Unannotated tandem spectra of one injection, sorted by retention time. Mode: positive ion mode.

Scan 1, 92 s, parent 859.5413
Product m/z, Height
93.0941, 3
304.3568, 3
317.1469, 3
368.4285, 3
413.2527, 4
469.2766, 16
599.3765, 15
655.4030, 12
859.5388, 100

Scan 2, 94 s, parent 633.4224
Product m/z, Height
65.0921, 27
74.0363, 33
109.1012, 45
127.1119, 64
133.1008, 29
151.1119, 100
169.1213, 39
186.0090, 27
243.1588, 31
304.3257, 54
304.3623, 98
328.9556, 29
449.0155, 35
631.1060, 31

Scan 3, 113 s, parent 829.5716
Product m/z, Height
100.0297, 7
116.0707, 100
304.3570, 35
418.1150, 6
599.5057, 83
750.4478, 8

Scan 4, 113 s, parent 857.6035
Product m/z, Height
116.0707, 100
119.0172, 3
133.9624, 3
161.2033, 2
304.3411, 12
599.5055, 59
624.0806, 3

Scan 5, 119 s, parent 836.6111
Product m/z, Height
74.0966, 100
237.9881, 22
304.3621, 19
342.2997, 5
385.1031, 6
506.5856, 6
581.2000, 5
749.0876, 6

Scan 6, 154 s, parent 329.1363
Product m/z, Height
54.0637, 2
89.0593, 2
98.9843, 100
100.9903, 2
101.0596, 2
116.9949, 2
123.0813, 2
134.0889, 2
137.0578, 3
139.0750, 3
174.9923, 17
176.9897, 5
181.0852, 5
183.0630, 4
195.1382, 70
213.0524, 3
255.1212, 5
255.1593, 4
304.3400, 5
311.1863, 9
329.1327, 3

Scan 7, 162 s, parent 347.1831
Product m/z, Height
84.0088, 2
89.0598, 13
128.9306, 3
240.1907, 3
304.3547, 3
347.1833, 100

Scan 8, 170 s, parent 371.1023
Product m/z, Height
94.9297, 100
159.9579, 2
255.1009, 2
304.3411, 4
371.1027, 30

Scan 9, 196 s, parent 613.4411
Product m/z, Height
60.9140, 3
164.9389, 3
304.3228, 3
304.3577, 9
426.3167, 6
492.3606, 4
501.3131, 5
539.3641, 5
548.4251, 5
566.4417, 24
595.4277, 17
613.4402, 100

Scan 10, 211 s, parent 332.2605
Product m/z, Height
54.0774, 2
55.0743, 2
88.0760, 3
114.0722, 100
132.0830, 28
150.0934, 58
212.8033, 15
212.8301, 5
227.2007, 3
270.2415, 5
304.3377, 4
314.2503, 22

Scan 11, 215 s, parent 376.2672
Product m/z, Height
66.0089, 4
107.9968, 4
114.0722, 100
132.0819, 5
158.0791, 25
176.0900, 8
194.1010, 24
215.2599, 20
227.2014, 4
270.2431, 17
314.2518, 6
344.1564, 4
358.2551, 31

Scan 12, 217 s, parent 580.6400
Product m/z, Height
125.8393, 2
145.8738, 2
304.3253, 3
304.3627, 5
330.3686, 2
352.3919, 2
516.2593, 2
562.6254, 3
580.6400, 100

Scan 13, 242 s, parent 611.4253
Product m/z, Height
67.9330, 4
237.8149, 2
249.2080, 2
304.3471, 11
313.9487, 2
490.3530, 3
499.3000, 3
564.4247, 17
593.4099, 3
611.4241, 100

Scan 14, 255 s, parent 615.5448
Product m/z, Height
110.0887, 2
123.1351, 2
140.1435, 4
304.3360, 8
503.4179, 8
568.8255, 2
615.5446, 100

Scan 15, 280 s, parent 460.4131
Product m/z, Height
117.0158, 2
132.0761, 2
140.1434, 11
242.8568, 2
304.3367, 4
348.2862, 11
378.2950, 2
427.0381, 2
460.4129, 100

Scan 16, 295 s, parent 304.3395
Product m/z, Height
52.9465, 10
94.9610, 12
122.0814, 97
212.2503, 100
256.2633, 42
298.9580, 12

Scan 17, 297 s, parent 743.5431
Product m/z, Height
81.0699, 2
86.0964, 2
95.0855, 3
184.0734, 100
185.0769, 14
601.5217, 2
602.5230, 39

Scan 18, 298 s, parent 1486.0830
Product m/z, Height
184.0735, 100
185.0765, 2
599.5037, 2
600.5082, 3
601.5194, 23
602.5238, 7
603.5344, 19
604.5345, 2
730.5405, 3
756.5548, 3

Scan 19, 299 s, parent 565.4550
Product m/z, Height
59.9689, 3
92.0808, 3
140.1432, 4
215.2583, 10
361.0132, 3
426.3203, 12
518.4528, 4
565.4556, 100

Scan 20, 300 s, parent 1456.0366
Product m/z, Height
164.0089, 6
263.2362, 4
304.3363, 4
306.2800, 3
337.2725, 3
573.4872, 6
574.4922, 4
575.5046, 77
576.5076, 6
577.5185, 9
597.4891, 18
598.4915, 8
599.5040, 100
600.5076, 5
601.5162, 6
738.5026, 3
740.5125, 3

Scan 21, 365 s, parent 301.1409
Product m/z, Height
77.0616, 6
114.8950, 5
139.8403, 5
201.1339, 5
301.1413, 100

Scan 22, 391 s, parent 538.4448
Product m/z, Height
51.9516, 3
212.7784, 22
235.1282, 3
259.9319, 3
426.3172, 12
491.4460, 5
538.4451, 100

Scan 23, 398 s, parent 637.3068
Product m/z, Height
304.3430, 7
337.0228, 6
393.0857, 13
469.1159, 6
525.1807, 56
581.2431, 100
637.3024, 10

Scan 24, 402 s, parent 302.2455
Product m/z, Height
55.0316, 9
67.0098, 8
112.8960, 21
215.2217, 44
241.2251, 9
267.3268, 9
302.2458, 100

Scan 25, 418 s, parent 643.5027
Product m/z, Height
304.3286, 3
370.1731, 3
370.2388, 4
377.2541, 4
378.2639, 4
445.3187, 49
445.3851, 6
475.3141, 6
489.3769, 14
531.3778, 73
557.4402, 14
643.5015, 100

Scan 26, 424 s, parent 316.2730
Product m/z, Height
74.0601, 100
112.8956, 20
187.9575, 3
217.9881, 3
271.7300, 6
304.3348, 11
304.3708, 5
316.2725, 6

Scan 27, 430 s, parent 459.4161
Product m/z, Height
74.0965, 100
304.3312, 2
347.1414, 12
403.2034, 47

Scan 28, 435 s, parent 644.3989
Product m/z, Height
56.9255, 2
91.0544, 3
95.0157, 3
111.0804, 3
133.1013, 100
133.9974, 3
147.0808, 4
149.0973, 3
153.0912, 3
185.0992, 4
210.7850, 18
210.8110, 16
213.0952, 5
295.1723, 29
304.3276, 7
505.8288, 3

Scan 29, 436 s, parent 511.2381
Product m/z, Height
89.0594, 10
180.1629, 6
210.8676, 90
224.1077, 6
304.3361, 25
408.1483, 7
420.7725, 7
435.7144, 7
511.2318, 100

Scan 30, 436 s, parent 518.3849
Product m/z, Height
361.1568, 13
417.1545, 2
417.2195, 100
473.2827, 39

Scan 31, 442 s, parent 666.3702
Product m/z, Height
126.9934, 4
210.7976, 12
210.8221, 40
230.0982, 4
271.2042, 5
304.3360, 7
304.3673, 5
335.1773, 6
509.1848, 35
565.2488, 8
621.3127, 100

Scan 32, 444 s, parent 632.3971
Product m/z, Height
91.0543, 4
133.1013, 100
147.0805, 17
149.0960, 5
153.0912, 4
155.1069, 4
304.3433, 3
319.1888, 5
519.4104, 2
520.4099, 5

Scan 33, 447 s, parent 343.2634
Product m/z, Height
57.0701, 36
81.9200, 5
145.0648, 38
211.8903, 52
217.8421, 5
231.1383, 100
237.1859, 6
240.2326, 28
257.1901, 30
298.3102, 23
304.3248, 6
304.3603, 9
315.3457, 23
318.9057, 6
325.3293, 9

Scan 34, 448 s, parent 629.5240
Product m/z, Height
69.9436, 3
69.9486, 1
363.2732, 4
364.2809, 2
388.2818, 2
431.3370, 38
444.3440, 2
461.3347, 5
475.4000, 10
487.4000, 6
500.4083, 2
517.3979, 57
543.4627, 10
557.4779, 1
614.5007, 2
629.5235, 100

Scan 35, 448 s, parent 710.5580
Product m/z, Height
96.0524, 3
105.9172, 3
227.2861, 3
292.7795, 3
304.3621, 3
387.1921, 3
517.3946, 18
629.5232, 100

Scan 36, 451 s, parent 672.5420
Product m/z, Height
50.9652, 2
92.9033, 2
138.1283, 26
235.7636, 2
386.2714, 3
444.3356, 2
475.3971, 11
500.3917, 3
518.4147, 4
556.4603, 2
560.4172, 39
612.5179, 10
672.5421, 100

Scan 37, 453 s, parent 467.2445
Product m/z, Height
62.0012, 3
114.9059, 3
133.1007, 7
211.7675, 12
211.7933, 17
304.3451, 6
411.9773, 3
420.7704, 3
467.2437, 100

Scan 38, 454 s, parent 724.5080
Product m/z, Height
248.8694, 3
304.3284, 4
304.3689, 4
439.2063, 2
495.2643, 10
511.2614, 50
515.1776, 2
549.3118, 11
551.3263, 13
567.2286, 4
567.3242, 100
605.3740, 24
607.3829, 4
623.3865, 73
625.3674, 2
661.4418, 22
679.4508, 26

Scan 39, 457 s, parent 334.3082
Product m/z, Height
50.9629, 6
212.9530, 21
212.9778, 24
268.2729, 7
334.3093, 100

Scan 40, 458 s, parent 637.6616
Product m/z, Height
70.9765, 3
211.0463, 38
304.3438, 12
312.3278, 4
326.3419, 100
339.2814, 3

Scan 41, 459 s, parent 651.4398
Product m/z, Height
106.9504, 4
158.9635, 2
174.9377, 9
226.9519, 17
242.9254, 35
326.3418, 100
340.3570, 2
526.9629, 2

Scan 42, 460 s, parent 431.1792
Product m/z, Height
90.9767, 8
158.9642, 14
226.9515, 13
304.3383, 1
431.1790, 100

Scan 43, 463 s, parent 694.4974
Product m/z, Height
88.1122, 100
218.9193, 3
226.9522, 11
304.3583, 2

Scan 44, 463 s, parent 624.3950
Product m/z, Height
158.9642, 8
216.9230, 67
226.9517, 100
232.7883, 5
257.7370, 5
304.3582, 24
348.7616, 5
495.2681, 39
545.3306, 6
551.3275, 39
624.3954, 50

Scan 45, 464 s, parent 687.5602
Product m/z, Height
99.1244, 4
102.1279, 100
304.3522, 12
482.2642, 7
631.4127, 4

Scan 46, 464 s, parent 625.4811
Product m/z, Height
60.0366, 5
79.0717, 5
90.9768, 4
158.9644, 9
166.9377, 4
216.9229, 47
226.9514, 62
304.3275, 4
383.2226, 4
453.2358, 4
625.4833, 100

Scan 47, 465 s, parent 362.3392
Product m/z, Height
90.9767, 100
158.9642, 96
226.9512, 15
304.3504, 6
362.3377, 6

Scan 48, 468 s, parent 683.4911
Product m/z, Height
95.0855, 3
106.8842, 2
149.1329, 3
150.0552, 25
151.0587, 5
165.8408, 3
260.7867, 3
279.1236, 3
304.3315, 3
304.3640, 4
314.1063, 3
382.1212, 2
496.2690, 15
497.2727, 39
498.2748, 42
552.3311, 10
553.3359, 69
554.3385, 100
609.4004, 25
610.4012, 83
615.4964, 40
666.4697, 18

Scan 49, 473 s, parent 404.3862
Product m/z, Height
70.9106, 5
212.0457, 30
212.0716, 32
304.3350, 11
322.6959, 7
404.3871, 100

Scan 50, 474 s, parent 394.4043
Product m/z, Height
54.9956, 3
80.0100, 3
122.9245, 6
155.8954, 2
206.0008, 2
212.0331, 25
276.8843, 3
295.1855, 3
304.3351, 6
349.8941, 3
394.4044, 100

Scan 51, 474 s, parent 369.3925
Product m/z, Height
70.9535, 2
96.9219, 26
106.9507, 3
304.3518, 11
369.3926, 100

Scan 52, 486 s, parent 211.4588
Product m/z, Height
77.1021, 3
88.1119, 13
90.9768, 100
96.1276, 3
106.9508, 6
107.9670, 4
196.0741, 4

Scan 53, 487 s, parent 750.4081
Product m/z, Height
88.1122, 63
304.3650, 17
709.3832, 100

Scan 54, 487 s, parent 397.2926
Product m/z, Height
155.1616, 3
173.0421, 100
191.0531, 25
285.1676, 56
303.1782, 38
304.3428, 3
397.2932, 29

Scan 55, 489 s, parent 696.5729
Product m/z, Height
71.0732, 4
81.0698, 18
95.0855, 4
109.8810, 4
129.1311, 4
166.0863, 100
173.1698, 4
206.1181, 43
230.8067, 3
289.2012, 4
304.3523, 6
512.5691, 5
683.6218, 4
696.5712, 22

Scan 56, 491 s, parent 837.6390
Product m/z, Height
196.1681, 9
210.7549, 49
210.7796, 100
288.0233, 10
304.3309, 16
304.3644, 28
314.8422, 14
483.4915, 11
555.5123, 11

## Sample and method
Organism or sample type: Komagataella phaffii
MS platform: Q Exactive HF
Sample: material: yeast cells lipid extract; method: 2D HILIC-RP LC-MS/MS, positive mode, Q Exactive HF, data-dependent
Project: Komagataella phaffii lipids 2D RP HILIC
